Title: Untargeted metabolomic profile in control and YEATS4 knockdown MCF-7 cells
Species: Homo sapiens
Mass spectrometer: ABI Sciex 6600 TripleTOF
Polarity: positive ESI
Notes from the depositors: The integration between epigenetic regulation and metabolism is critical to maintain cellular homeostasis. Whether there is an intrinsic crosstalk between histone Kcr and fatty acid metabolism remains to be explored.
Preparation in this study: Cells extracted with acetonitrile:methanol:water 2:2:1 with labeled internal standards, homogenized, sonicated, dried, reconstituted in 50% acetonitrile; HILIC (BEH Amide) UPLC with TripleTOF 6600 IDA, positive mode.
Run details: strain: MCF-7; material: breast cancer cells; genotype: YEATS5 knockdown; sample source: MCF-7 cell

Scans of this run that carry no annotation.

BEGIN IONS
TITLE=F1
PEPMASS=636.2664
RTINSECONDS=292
521.2078 100
406.1357 75
631.3903 75
160.0406 50
138.0562 25
184.0755 25
216.9408 25
269.8979 25
337.3287 25
492.2388 25
521.0634 25
525.5707 25
547.6223 25
576.0818 25
END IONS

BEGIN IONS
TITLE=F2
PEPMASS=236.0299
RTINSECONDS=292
136.0161 100
56.9662 75
154.0266 50
106.0035 25
131.0453 25
132.0576 25
133.1776 25
138.0115 25
148.0629 25
152.0048 25
153.8627 25
166.1443 25
194.9138 25
45.9233 21
END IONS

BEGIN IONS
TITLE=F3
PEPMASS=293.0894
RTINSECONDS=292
70.0654 100
116.0756 100
136.0096 100
172.0911 100
56.9683 50
122.0760 50
136.9339 50
140.0365 50
163.1167 50
170.0600 50
180.0100 50
198.0994 50
222.8761 50
179.0647 43
END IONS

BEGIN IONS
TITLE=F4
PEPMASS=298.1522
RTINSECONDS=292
98.9789 100
256.9655 75
114.0585 50
124.0074 50
193.1168 50
42.0132 25
70.0666 25
87.0848 25
116.0725 25
126.0108 25
136.0653 25
138.0330 25
156.0424 25
165.0953 25
END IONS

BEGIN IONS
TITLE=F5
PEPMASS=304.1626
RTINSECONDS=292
116.0741 100
70.0666 40
130.0530 15
84.0469 3
172.0653 2
END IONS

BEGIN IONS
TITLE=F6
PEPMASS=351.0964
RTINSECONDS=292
116.0741 100
70.0690 30
291.0748 25
130.0514 17
220.0318 6
236.0330 6
269.0926 6
85.9358 3
104.0606 3
117.0755 3
144.0765 3
154.0144 3
172.0635 3
189.0991 3
END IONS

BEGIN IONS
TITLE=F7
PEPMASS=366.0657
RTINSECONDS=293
116.0741 100
70.0666 41
156.0828 6
72.9256 3
86.9983 3
110.0450 3
113.9880 3
127.0415 3
183.1556 3
223.8864 3
225.2637 3
248.9925 3
253.1388 3
259.2052 3
END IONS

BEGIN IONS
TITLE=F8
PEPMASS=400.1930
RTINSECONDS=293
116.0771 100
269.0880 80
285.1185 80
153.0479 40
230.0112 40
43.0313 20
70.0678 20
118.0737 20
124.9121 20
133.0381 20
154.0266 20
173.0179 20
194.0045 20
211.0488 20
END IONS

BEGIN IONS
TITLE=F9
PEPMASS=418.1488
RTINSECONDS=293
303.0840 100
116.0741 18
308.1425 18
40.9218 9
110.0052 9
138.0512 9
157.0782 9
193.0328 9
213.7771 9
228.1266 9
245.0696 9
259.0649 9
268.0999 9
269.0926 9
END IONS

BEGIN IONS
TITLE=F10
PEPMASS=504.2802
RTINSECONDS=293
504.2751 100
116.0741 19
303.1280 19
71.0914 9
72.0807 9
138.0578 9
160.0370 9
257.0939 9
269.0926 9
270.0918 9
291.0724 9
309.8570 9
314.2039 9
357.1829 9
END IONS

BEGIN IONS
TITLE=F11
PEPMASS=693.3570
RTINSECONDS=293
503.2563 100
604.2875 100
675.3461 100
344.6937 67
475.2480 67
60.0413 33
163.9038 33
190.8424 33
215.1436 33
268.0056 33
284.1725 33
360.2492 33
380.3408 33
390.1523 33
END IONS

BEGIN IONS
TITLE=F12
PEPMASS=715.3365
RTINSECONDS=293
715.3470 100
595.1432 7
607.5705 7
123.8791 4
410.1929 4
467.2184 4
482.2250 4
500.2657 4
503.2531 4
600.1283 4
604.2910 4
628.0714 4
655.1674 4
693.2236 4
END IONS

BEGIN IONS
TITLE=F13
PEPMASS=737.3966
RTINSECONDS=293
737.4058 100
715.3245 33
62.0872 8
73.0360 8
151.1017 8
232.9877 8
282.0183 8
287.0773 8
353.9181 8
433.3235 8
467.0271 8
489.7504 8
532.9485 8
621.7371 8
END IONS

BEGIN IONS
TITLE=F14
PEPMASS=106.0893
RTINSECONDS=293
44.0514 100
45.0362 100
42.0360 50
70.0713 50
88.0738 50
41.0477 25
57.0712 25
58.0639 25
43.0184 21
45.9376 21
49.9687 21
53.0446 21
54.9155 21
55.0437 21
END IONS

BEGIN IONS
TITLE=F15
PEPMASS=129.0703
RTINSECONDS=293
70.0666 100
83.0628 100
56.0513 50
66.9574 50
82.0528 50
86.0818 50
40.0348 43
41.0378 43
41.9567 43
42.9502 43
43.0571 43
44.0523 43
47.9256 43
49.0461 43
END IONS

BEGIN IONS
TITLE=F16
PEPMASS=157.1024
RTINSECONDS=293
70.0678 100
42.0341 11
98.9775 5
116.0710 3
54.9874 2
157.1046 2
END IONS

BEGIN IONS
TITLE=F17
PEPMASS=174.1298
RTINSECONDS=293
46.0663 100
87.0468 86
71.0606 76
70.0678 45
43.0193 29
86.0623 20
101.0209 20
69.0340 13
104.0763 11
45.0343 8
174.1269 8
44.0505 5
57.0489 5
58.9972 5
END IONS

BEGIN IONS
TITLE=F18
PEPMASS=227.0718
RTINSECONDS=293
112.0517 100
70.0678 60
84.0481 60
96.0493 40
44.0505 20
71.0582 20
82.9860 20
84.9900 20
87.0520 20
98.9775 20
101.0209 20
103.0124 20
112.9998 20
116.1573 20
END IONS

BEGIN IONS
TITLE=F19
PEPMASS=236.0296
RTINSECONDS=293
56.9672 100
136.0145 100
106.0006 75
72.9604 50
154.0249 50
56.0502 25
60.0805 25
82.8785 25
84.9589 25
87.0533 25
97.9803 25
104.0720 25
112.9968 25
116.1361 25
END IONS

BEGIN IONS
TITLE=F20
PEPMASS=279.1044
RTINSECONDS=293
149.0272 100
201.0536 19
57.0733 15
98.9761 5
121.0316 3
156.0389 3
END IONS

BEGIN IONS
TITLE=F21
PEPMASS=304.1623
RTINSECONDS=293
116.0741 100
70.0666 51
130.0530 18
84.0469 4
172.0653 3
END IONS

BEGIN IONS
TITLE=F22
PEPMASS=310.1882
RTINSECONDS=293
70.0654 100
116.0741 87
171.0713 62
213.1282 60
170.0691 50
122.0744 35
189.0817 32
123.0749 27
188.0801 23
269.0926 18
126.0597 18
130.0546 14
98.0624 13
154.0249 8
END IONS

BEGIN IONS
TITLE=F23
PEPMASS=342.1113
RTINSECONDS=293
183.0567 100
171.0713 76
213.1303 65
124.0090 48
70.0666 36
97.9942 36
116.0801 36
170.0691 36
214.9623 36
97.0297 24
122.0775 24
132.0560 24
154.0266 24
166.0284 24
END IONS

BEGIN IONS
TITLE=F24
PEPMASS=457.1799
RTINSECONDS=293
457.1815 100
183.0529 80
227.0412 60
298.1182 60
342.1232 60
342.2558 40
116.0741 20
122.9502 20
123.9996 20
127.9651 20
138.8764 20
272.8682 20
281.0963 20
316.1324 20
END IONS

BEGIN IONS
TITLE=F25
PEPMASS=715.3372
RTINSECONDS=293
715.3433 100
159.8610 5
270.1934 5
280.2793 5
287.8279 5
316.1250 5
342.1076 5
344.6963 5
359.2416 5
426.9026 5
457.1755 5
473.4819 5
552.0609 5
581.9218 5
END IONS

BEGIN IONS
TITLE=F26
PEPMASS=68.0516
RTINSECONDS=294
68.0520 100
41.0423 67
47.7944 33
53.0057 33
43.3537 29
43.5250 29
44.0598 29
45.7083 29
46.3433 29
48.1936 29
49.7642 29
50.1357 29
52.2157 29
52.4791 29
END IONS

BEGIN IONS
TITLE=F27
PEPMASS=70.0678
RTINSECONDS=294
70.0666 100
41.0387 13
68.0497 13
43.0544 12
53.0415 3
42.0351 2
44.0495 2
40.5495 1
40.9200 1
45.9938 1
54.0349 1
END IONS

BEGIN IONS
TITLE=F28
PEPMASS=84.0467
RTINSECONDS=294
42.0341 100
70.0666 57
84.0456 28
41.0405 17
43.0581 17
56.0502 17
68.0509 11
53.0425 6
43.9088 5
44.0672 5
55.0551 5
57.0415 5
63.9536 5
67.0598 5
END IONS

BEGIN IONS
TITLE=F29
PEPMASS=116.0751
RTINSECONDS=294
70.0678 100
END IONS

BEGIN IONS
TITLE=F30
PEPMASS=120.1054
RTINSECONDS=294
70.0666 100
102.0930 18
58.0672 14
59.0739 8
43.0184 3
60.0805 2
END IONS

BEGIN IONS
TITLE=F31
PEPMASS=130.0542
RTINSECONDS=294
70.0666 100
84.0456 61
56.0502 36
102.0958 25
41.0396 19
42.0351 13
58.0682 13
59.0760 13
71.0535 13
77.0434 13
43.0424 6
57.0564 6
60.0446 6
61.0166 6
END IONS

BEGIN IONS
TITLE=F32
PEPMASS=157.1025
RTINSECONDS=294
70.0666 100
98.9761 8
42.0351 7
116.0756 3
54.9874 3
END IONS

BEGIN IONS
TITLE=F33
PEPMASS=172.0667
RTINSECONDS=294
70.0678 100
84.0469 64
75.0604 9
91.0463 9
98.9761 9
111.0987 9
112.9281 9
130.0562 9
141.0461 9
155.0696 9
44.0505 8
45.9652 8
48.0093 8
50.9771 8
END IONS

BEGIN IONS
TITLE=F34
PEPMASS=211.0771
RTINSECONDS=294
84.0456 100
130.0530 49
56.9651 33
70.0678 33
55.0510 16
67.0299 16
95.0602 16
107.0624 16
109.0506 16
133.0495 16
144.9923 16
150.0687 16
194.0808 16
43.0535 14
END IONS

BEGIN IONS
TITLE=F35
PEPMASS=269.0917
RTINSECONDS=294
154.0231 100
70.0678 68
110.0745 68
136.0145 68
156.0811 41
56.9672 27
72.9616 27
105.9948 27
122.0744 27
124.0872 27
152.0083 27
172.0432 27
269.0903 27
93.0526 14
END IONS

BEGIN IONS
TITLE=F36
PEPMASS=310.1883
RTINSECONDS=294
70.0654 100
213.1303 87
171.0731 65
170.0691 38
122.0744 35
116.0741 31
189.0817 27
126.0582 22
269.0903 18
123.0764 17
188.0820 16
98.0638 13
154.0231 10
140.0581 6
END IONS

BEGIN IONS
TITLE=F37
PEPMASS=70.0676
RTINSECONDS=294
70.0678 100
68.0544 9
41.0405 8
43.0553 8
42.0351 6
53.0415 3
44.0495 2
54.0390 1
55.0395 1
48.0347 1
48.9015 1
50.9660 1
59.9074 1
62.0075 1
END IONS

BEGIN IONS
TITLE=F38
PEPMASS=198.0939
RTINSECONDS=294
110.0745 100
98.9775 18
83.0641 13
93.0458 10
70.0678 9
95.0630 7
156.0793 5
43.0193 3
END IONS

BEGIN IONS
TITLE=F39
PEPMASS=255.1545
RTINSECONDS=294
110.0774 100
98.9761 87
70.0678 30
154.0196 26
214.0484 26
56.9672 15
106.0006 15
152.0065 15
196.0417 15
56.0502 10
72.9592 10
83.0692 10
93.0458 10
95.0616 10
END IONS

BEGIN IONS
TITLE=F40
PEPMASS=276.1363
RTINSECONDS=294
98.9761 100
156.0354 80
67.0552 40
69.0679 40
85.0639 40
97.0173 40
212.1138 40
62.9640 20
70.0666 20
76.0278 20
83.0859 20
84.0688 20
86.0075 20
88.0237 20
END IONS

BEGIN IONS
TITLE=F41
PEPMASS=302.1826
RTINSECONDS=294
70.0654 100
184.0754 36
169.1412 34
104.1093 12
117.0573 12
172.9495 12
72.0831 8
86.1014 8
116.0801 8
179.9742 8
206.0199 8
220.0297 8
68.0497 4
98.9747 4
END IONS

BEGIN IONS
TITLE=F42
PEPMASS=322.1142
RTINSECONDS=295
104.1093 100
146.9875 49
263.0385 37
70.0690 24
72.0795 24
86.0975 24
102.0589 24
117.0573 24
60.0304 12
68.0300 12
76.0413 12
82.0400 12
98.9803 12
112.0889 12
END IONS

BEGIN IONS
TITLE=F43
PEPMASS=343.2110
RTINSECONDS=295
70.0666 100
155.0836 65
72.0819 21
123.0795 21
127.0922 21
129.1059 21
157.1046 21
172.9532 21
189.1378 21
226.1674 21
240.2402 21
67.9501 10
86.1001 10
116.0816 10
END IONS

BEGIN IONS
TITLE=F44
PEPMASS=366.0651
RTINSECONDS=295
116.0741 100
70.0666 32
END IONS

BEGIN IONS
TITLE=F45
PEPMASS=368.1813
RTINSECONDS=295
253.1119 100
72.0831 45
116.0741 45
118.0889 30
134.9333 30
235.0968 30
271.1044 30
70.0737 15
87.1045 15
110.0730 15
125.0692 15
153.0062 15
164.1288 15
177.1610 15
END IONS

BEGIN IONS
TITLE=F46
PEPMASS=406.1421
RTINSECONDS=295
291.0676 100
116.0786 33
222.9873 33
290.0734 33
78.0570 17
141.0644 17
149.0306 17
191.9877 17
253.0985 17
289.0809 17
315.6828 17
355.0877 17
374.4519 17
255.1305 14
END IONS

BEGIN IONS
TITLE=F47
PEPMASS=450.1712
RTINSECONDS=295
335.0995 100
220.0276 13
269.0926 13
275.0944 13
116.0741 7
208.0846 7
259.0604 7
291.0772 7
317.1002 7
347.7244 7
361.0365 7
364.0791 7
368.0533 7
381.0181 7
END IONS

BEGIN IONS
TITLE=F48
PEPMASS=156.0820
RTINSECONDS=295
110.0746 100
83.0630 100
93.0500 39
95.0645 29
56.0545 19
56.9662 19
81.0478 19
82.0580 19
85.0822 19
55.0427 10
57.9377 10
72.9365 10
78.9823 10
93.9374 10
END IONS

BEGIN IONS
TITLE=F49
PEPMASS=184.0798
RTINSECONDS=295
83.0002 100
101.0125 57
110.0732 48
125.0049 45
111.0100 42
86.0989 30
98.9888 27
93.0622 22
45.0354 11
71.0761 11
91.0598 11
92.0617 11
95.0617 11
104.1109 11
END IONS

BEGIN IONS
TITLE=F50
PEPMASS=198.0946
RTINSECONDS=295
110.0746 100
83.0630 10
98.9776 8
95.0631 8
93.0460 5
156.0848 3
END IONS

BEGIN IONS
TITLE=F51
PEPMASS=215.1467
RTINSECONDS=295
72.0820 100
110.0746 29
215.1460 26
98.9748 22
70.0655 18
112.0772 11
116.0697 11
154.9386 11
55.0552 7
59.0750 7
60.0577 7
83.0668 7
88.0252 7
99.9799 7
END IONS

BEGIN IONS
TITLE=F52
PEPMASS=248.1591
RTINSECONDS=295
85.0303 100
59.0491 42
72.0832 42
133.9590 28
215.1398 28
60.0817 14
70.0655 14
87.0338 14
93.0826 14
98.9637 14
103.0410 14
116.0515 14
118.9505 14
128.9592 14
END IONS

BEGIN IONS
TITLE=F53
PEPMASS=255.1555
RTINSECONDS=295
70.0679 100
110.0761 62
98.9776 57
214.0446 32
154.0216 29
56.9652 12
93.0446 12
136.0114 12
156.0813 12
168.0411 12
182.0885 12
41.0262 6
56.0777 6
63.9560 6
END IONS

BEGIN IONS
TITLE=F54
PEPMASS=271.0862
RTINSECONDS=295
152.0778 100
134.0647 29
150.0603 29
154.0164 29
176.1004 29
98.9762 22
156.0339 22
70.0691 14
116.0712 14
136.0131 14
138.0266 14
149.0755 14
175.0929 14
219.0909 14
END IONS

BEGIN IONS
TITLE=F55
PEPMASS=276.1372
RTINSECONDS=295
58.9951 100
98.9790 100
230.1331 100
70.0667 50
75.9042 50
86.0102 50
90.0595 50
98.0987 50
120.1075 50
127.0924 50
154.1333 50
156.0339 50
212.1142 50
56.0514 25
END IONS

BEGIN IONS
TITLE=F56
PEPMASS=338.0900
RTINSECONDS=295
104.1080 100
86.0976 30
279.0106 19
60.0817 14
184.0795 14
118.0906 9
220.0405 9
45.9072 5
70.0632 5
101.0606 5
106.0268 5
113.0628 5
125.0002 5
154.0862 5
END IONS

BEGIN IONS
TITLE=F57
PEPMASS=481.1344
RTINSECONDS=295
116.0742 100
70.0702 11
END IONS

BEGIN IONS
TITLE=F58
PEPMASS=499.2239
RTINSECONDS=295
136.0819 100
223.1135 23
116.0757 16
269.1184 16
213.0978 13
195.0789 10
304.1423 10
60.0446 7
119.0471 7
169.0665 7
203.0716 7
251.1107 7
338.1375 7
384.1469 7
END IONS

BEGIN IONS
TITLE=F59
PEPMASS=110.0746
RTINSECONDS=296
56.0545 100
49.0590 50
66.0350 50
81.0364 50
93.0527 50
44.0179 43
44.9505 43
48.0347 43
49.9320 43
53.0222 43
56.9143 43
59.0837 43
62.0574 43
65.0463 43
END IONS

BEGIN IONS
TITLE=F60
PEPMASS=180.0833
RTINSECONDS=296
56.9662 100
41.0379 34
57.0734 17
69.9738 17
85.0809 17
89.0593 17
91.0558 17
97.9986 17
108.0858 17
134.0647 17
135.0706 17
165.0829 17
41.9677 15
44.0048 15
END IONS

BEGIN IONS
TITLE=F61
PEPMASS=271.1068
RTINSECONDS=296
152.0744 100
134.0647 55
56.9652 37
98.9776 37
163.0936 37
170.0492 37
175.0984 37
219.0867 37
65.9950 18
70.0667 18
90.0115 18
97.0922 18
100.8982 18
122.0668 18
END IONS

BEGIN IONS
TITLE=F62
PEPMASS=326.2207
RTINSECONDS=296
70.0691 100
213.1367 67
116.0803 50
86.0976 33
173.0570 33
285.1166 33
54.0783 17
72.9725 17
76.9904 17
84.9215 17
119.0409 17
152.0761 17
154.0181 17
156.0374 17
END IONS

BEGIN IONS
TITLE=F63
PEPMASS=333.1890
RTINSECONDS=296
86.0989 100
84.0831 13
173.0643 13
258.1500 13
87.0587 6
98.0946 6
100.0811 6
115.0484 6
129.1508 6
142.0227 6
154.0146 6
157.0907 6
167.8954 6
169.0373 6
END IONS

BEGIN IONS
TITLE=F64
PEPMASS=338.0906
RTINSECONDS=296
104.1109 100
86.0976 35
60.0817 14
279.0059 14
48.9871 7
66.0750 7
68.9314 7
71.0737 7
78.9886 7
94.9248 7
98.0653 7
108.0201 7
118.0876 7
145.0026 7
END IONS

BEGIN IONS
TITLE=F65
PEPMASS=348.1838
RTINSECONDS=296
136.0655 100
104.0535 71
175.1263 50
158.0946 40
112.0876 30
116.0742 30
146.0656 30
60.0577 20
70.0691 20
72.0820 20
86.0950 20
87.1007 20
98.0626 20
98.9860 20
END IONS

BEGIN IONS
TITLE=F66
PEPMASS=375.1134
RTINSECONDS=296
162.0579 100
62.0662 50
86.0572 50
113.1106 50
116.0712 50
155.0856 50
160.0426 50
160.9060 50
163.0416 50
168.9112 50
175.1301 50
200.9403 50
256.9817 50
287.0563 50
END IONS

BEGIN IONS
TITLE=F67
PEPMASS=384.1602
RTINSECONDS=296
269.0930 100
116.0682 29
70.0679 15
122.1584 15
137.0509 15
154.0233 15
156.0638 15
192.1301 15
195.0907 15
199.0820 15
214.7895 15
214.9317 15
225.9734 15
234.1156 15
END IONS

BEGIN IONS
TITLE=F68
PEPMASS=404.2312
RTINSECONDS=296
86.0963 100
186.0927 58
143.1235 43
269.0838 43
404.2323 43
200.1383 29
271.1927 29
40.9614 14
47.9491 14
53.0570 14
68.0243 14
95.9600 14
129.0710 14
141.0697 14
END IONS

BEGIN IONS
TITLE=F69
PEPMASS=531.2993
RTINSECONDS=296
329.2014 100
116.0727 67
371.2015 67
380.2180 67
398.2278 67
416.2327 67
71.8924 33
86.1002 33
171.0881 33
189.1013 33
203.1137 33
228.1418 33
252.1473 33
253.2957 33
END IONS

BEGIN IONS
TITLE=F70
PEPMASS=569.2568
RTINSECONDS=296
569.2520 100
525.2202 14
539.2262 14
218.8663 7
254.3077 7
329.1938 7
344.0240 7
355.9706 7
368.2156 7
372.8469 7
383.8770 7
389.0794 7
408.9023 7
411.0108 7
END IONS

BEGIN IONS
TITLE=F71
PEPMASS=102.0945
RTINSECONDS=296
58.0661 100
59.0771 17
42.0360 10
41.0406 7
43.0599 7
46.9972 7
56.0513 3
70.0655 3
72.0497 3
44.9806 3
50.9641 3
53.0047 3
53.9089 3
57.8917 3
END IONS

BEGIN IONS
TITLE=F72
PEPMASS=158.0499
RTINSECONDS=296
70.0678 100
84.0817 75
54.9874 50
58.0661 50
71.0713 50
72.0843 50
98.9775 50
40.9614 25
42.0332 25
44.0542 25
56.0503 25
56.9683 25
66.0966 25
82.0630 25
END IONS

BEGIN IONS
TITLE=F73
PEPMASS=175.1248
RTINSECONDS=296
84.0469 100
70.0655 29
41.0388 4
60.0577 4
56.0534 3
130.0498 3
END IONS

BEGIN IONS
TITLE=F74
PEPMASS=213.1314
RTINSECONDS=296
70.0666 100
116.0726 7
84.0482 3
213.1283 3
END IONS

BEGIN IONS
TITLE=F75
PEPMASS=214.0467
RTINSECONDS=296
98.9775 100
70.0678 98
71.0689 25
136.0146 15
54.9853 10
56.9651 10
105.9992 10
154.0232 10
163.0935 10
70.9576 5
72.9592 5
116.0756 5
154.9367 5
169.0846 5
END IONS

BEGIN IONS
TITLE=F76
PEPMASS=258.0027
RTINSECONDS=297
98.9789 100
154.9367 18
70.0666 12
61.0122 6
71.0121 6
72.9148 6
81.0363 6
86.0636 6
95.0534 6
97.0256 6
104.1122 6
114.0105 6
114.9654 6
125.0032 6
END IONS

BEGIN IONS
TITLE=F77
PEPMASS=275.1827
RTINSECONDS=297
98.9775 100
70.0678 38
72.0819 38
203.1595 38
188.1014 25
46.0692 13
67.0104 13
94.9274 13
116.0756 13
136.0080 13
155.0260 13
156.0039 13
187.0908 13
215.0386 13
END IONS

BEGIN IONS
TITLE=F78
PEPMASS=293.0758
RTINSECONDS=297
176.8862 100
172.0838 67
225.1795 67
73.0853 33
84.0456 33
106.0658 33
116.0726 33
121.9472 33
123.0578 33
174.1011 33
194.8747 33
210.9489 33
243.7646 33
277.7512 33
END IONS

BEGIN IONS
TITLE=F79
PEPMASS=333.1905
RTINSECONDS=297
86.0975 100
176.8862 8
87.0534 5
106.0499 5
115.0543 5
143.1217 5
171.1210 5
219.1385 5
56.9641 3
98.1014 3
98.9775 3
137.0606 3
146.0655 3
155.1275 3
END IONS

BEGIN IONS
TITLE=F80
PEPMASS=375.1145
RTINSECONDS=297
176.8788 100
86.0975 67
116.0756 67
128.9751 67
201.1454 67
311.9064 67
375.1132 67
69.9820 33
134.0614 33
136.9882 33
156.0373 33
160.9005 33
166.8316 33
193.1540 33
END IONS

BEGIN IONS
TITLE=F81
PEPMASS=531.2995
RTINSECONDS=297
398.2134 100
380.2094 75
200.1461 50
203.1055 50
353.1942 50
416.2065 50
86.1040 25
171.0750 25
176.8731 25
213.1017 25
228.1437 25
264.3258 25
285.1329 25
287.1465 25
END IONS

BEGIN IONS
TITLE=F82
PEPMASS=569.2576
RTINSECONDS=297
569.2548 100
176.8713 13
411.0161 13
107.0043 7
198.2498 7
235.0237 7
242.1589 7
280.1500 7
284.1631 7
389.0512 7
398.2134 7
416.2208 7
456.8122 7
472.2017 7
END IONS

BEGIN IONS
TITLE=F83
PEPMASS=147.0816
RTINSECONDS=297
44.0505 100
64.9284 97
84.0804 58
65.0417 44
86.0623 44
91.0584 44
55.0218 29
56.0534 29
101.0704 29
117.0756 29
119.0516 29
72.0462 15
89.9487 15
99.0614 15
END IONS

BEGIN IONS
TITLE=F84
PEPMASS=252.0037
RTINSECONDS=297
59.0523 100
101.0619 100
166.1281 100
43.0203 50
64.9307 50
88.0027 50
103.0381 50
111.0469 50
235.1508 50
155.8407 43
160.9754 43
161.9933 43
162.1347 43
163.1114 43
END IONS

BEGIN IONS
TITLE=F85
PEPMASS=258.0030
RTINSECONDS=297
98.9775 100
70.0655 28
230.1328 19
252.1917 19
64.9578 9
71.0796 9
93.0689 9
102.0405 9
104.1065 9
116.9798 9
118.8492 9
123.0422 9
125.0472 9
132.8567 9
END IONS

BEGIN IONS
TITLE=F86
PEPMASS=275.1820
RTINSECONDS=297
70.0666 100
98.9775 100
188.0956 100
203.1575 100
46.0654 67
94.9342 67
97.0782 67
115.0920 67
176.8806 67
84.9641 33
108.8835 33
116.0726 33
158.1210 33
180.0912 33
END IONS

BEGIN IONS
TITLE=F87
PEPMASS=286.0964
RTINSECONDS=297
149.0770 100
152.0742 100
150.0584 75
81.0451 50
134.0630 50
176.0965 50
223.0839 50
240.1053 50
70.0666 25
94.0667 25
116.0711 25
122.0543 25
123.0780 25
137.0557 25
END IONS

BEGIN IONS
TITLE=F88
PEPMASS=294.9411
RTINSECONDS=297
178.8900 100
40.9623 50
68.0486 50
98.0541 50
111.9387 50
136.9553 50
149.0255 50
176.8825 50
191.1455 50
179.1476 43
179.8555 43
183.8258 43
185.0186 43
187.0870 43
END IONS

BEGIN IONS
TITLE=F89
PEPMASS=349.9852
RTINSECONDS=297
148.0937 100
191.9839 100
70.0584 50
153.0063 50
186.9870 50
228.9064 50
232.8527 50
247.9403 50
249.9226 50
212.0853 43
212.8658 43
214.1534 43
215.1540 43
216.9740 43
END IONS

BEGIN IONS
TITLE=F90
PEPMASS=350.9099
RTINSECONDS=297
288.9545 100
56.0429 50
94.9329 50
110.8574 50
133.0236 50
179.0535 50
250.9702 50
315.2212 50
248.1218 43
250.1471 43
252.9288 43
253.7161 43
253.8527 43
256.9882 43
END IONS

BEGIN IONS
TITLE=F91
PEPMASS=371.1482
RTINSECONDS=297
101.0619 100
129.0597 100
71.0879 67
111.0484 67
176.8825 67
136.0686 33
194.8884 33
252.7723 33
318.2050 33
221.2406 29
224.1873 29
228.9320 29
236.0763 29
237.8654 29
END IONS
